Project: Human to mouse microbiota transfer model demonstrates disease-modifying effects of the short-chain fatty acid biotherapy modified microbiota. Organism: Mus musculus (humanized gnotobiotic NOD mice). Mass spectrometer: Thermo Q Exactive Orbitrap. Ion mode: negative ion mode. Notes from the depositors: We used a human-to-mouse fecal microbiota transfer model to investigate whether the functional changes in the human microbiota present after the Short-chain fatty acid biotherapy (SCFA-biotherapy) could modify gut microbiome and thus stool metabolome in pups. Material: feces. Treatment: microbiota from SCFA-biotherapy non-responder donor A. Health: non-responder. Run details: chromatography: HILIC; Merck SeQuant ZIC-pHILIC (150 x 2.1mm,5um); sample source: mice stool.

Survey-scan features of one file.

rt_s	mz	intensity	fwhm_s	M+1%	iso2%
619	539.139	2.9e5	13	-	-
619	344.098	2.6e5	23	-	-
619	458.225	2.6e5	18	-	-
619	173.010	2.4e5	13	-	-
619	149.082	9.8e5	15	-	-
619	212.032	9.3e5	29	-	-
619	593.150	3.4e5	22	-	-
619	282.097	3.4e5	68	-	-
619	367.150	2.8e5	69	-	-
619	210.088	2.7e5	25	-	-
620	245.030	7.9e5	15	-	-
620	176.046	6.8e5	15	-	-
620	289.165	3.9e5	20	-	-
620	262.072	3.8e5	24	-	-
620	225.030	2.8e5	5	-	-
620	153.039	2.8e5	28	-	-
620	261.045	2.4e5	8	-	-
620	202.044	2.4e5	11	-	-
621	227.003	2.3e6	34	11	-
621	271.082	2.1e6	33	-	-
621	181.037	1.9e6	15	-	-
621	157.051	9.2e5	33	-	-
621	265.094	7.9e5	38	-	-
621	326.109	4.7e5	20	-	-
621	155.083	2.8e5	11	-	-
621	317.125	2.8e5	12	-	-
621	294.084	2.5e5	13	-	-
622	284.044	6.8e5	21	-	-
622	260.087	5.4e5	22	-	-
622	224.984	4.2e5	19	-	-
622	397.132	2.9e5	25	-	-
622	231.123	2.6e5	20	-	-
623	135.066	2.4e6	16	-	-
623	297.061	6.2e5	32	-	-
623	253.131	4.1e5	15	-	-
623	440.143	2.8e5	15	-	-
623	144.067	2.6e5	21	-	-
623	136.040	2.5e5	9	-	-
624	91.040	1.9e6	7	-	-
624	292.081	4.5e5	32	-	-
625	273.097	5.6e5	46	-	-
625	153.030	3.0e5	15	-	-
625	279.110	2.3e5	19	-	-
626	294.098	2.3e5	9	-	-
627	230.066	9.3e5	33	-	-
627	320.077	6.5e5	25	-	-
627	271.102	6.2e5	19	-	-
627	595.129	5.7e5	18	-	-
627	327.132	4.6e5	20	-	-
627	307.050	4.2e5	20	-	-
627	225.038	3.6e5	19	-	-
627	364.126	2.9e5	17	-	-
628	214.072	1.9e6	65	-	-
628	263.077	1.2e6	148	-	-
628	277.039	6.3e5	18	-	-
628	321.109	6.1e5	13	-	-
628	230.114	6.0e5	46	-	-
628	180.044	4.9e5	21	-	-
628	298.112	4.2e5	12	-	-
628	327.094	3.7e5	15	-	-
628	251.023	3.4e5	19	-	-
628	677.341	3.3e5	25	-	-
628	339.156	3.1e5	25	-	-
628	369.141	3.1e5	45	-	-
628	291.018	2.9e5	13	-	-
628	402.139	2.7e5	19	-	-
628	225.124	2.5e5	14	-	-
628	317.086	2.5e5	44	-	-
628	255.051	2.4e5	5	-	-
628	91.040	2.2e6	9	-	-
628	134.049	8.1e5	27	-	-
628	258.146	3.2e5	17	-	-
628	274.047	2.8e5	9	-	-
629	396.189	1.3e6	19	-	-
629	141.056	4.5e5	30	-	-
629	186.041	3.8e5	21	-	-
629	314.155	3.7e5	15	-	-
630	127.040	1.0e6	28	-	-
630	155.035	8.4e5	23	-	-
630	368.146	5.0e5	20	-	-
630	191.020	4.2e5	18	-	-
630	487.305	3.3e5	47	-	-
630	185.064	3.3e5	20	-	-
630	216.060	3.1e5	25	-	-
630	356.147	2.7e5	8	-	-
630	117.019	2.7e5	11	-	-
630	315.120	2.3e5	5	-	-
631	152.036	5.0e5	11	-	-
631	314.088	4.0e5	37	-	-
631	162.049	3.7e5	12	-	-
631	157.062	3.2e5	79	-	-
631	209.046	2.8e5	36	-	-
631	299.151	2.4e5	10	-	-
631	159.535	2.4e5	16	-	-
631	151.026	2.4e5	6	-	-
632	313.152	2.4e6	16	-	-
632	364.151	2.3e6	16	22	-
632	478.113	9.6e5	16	-	-
632	181.572	7.0e5	15	-	-
632	249.088	4.4e5	10	-	-
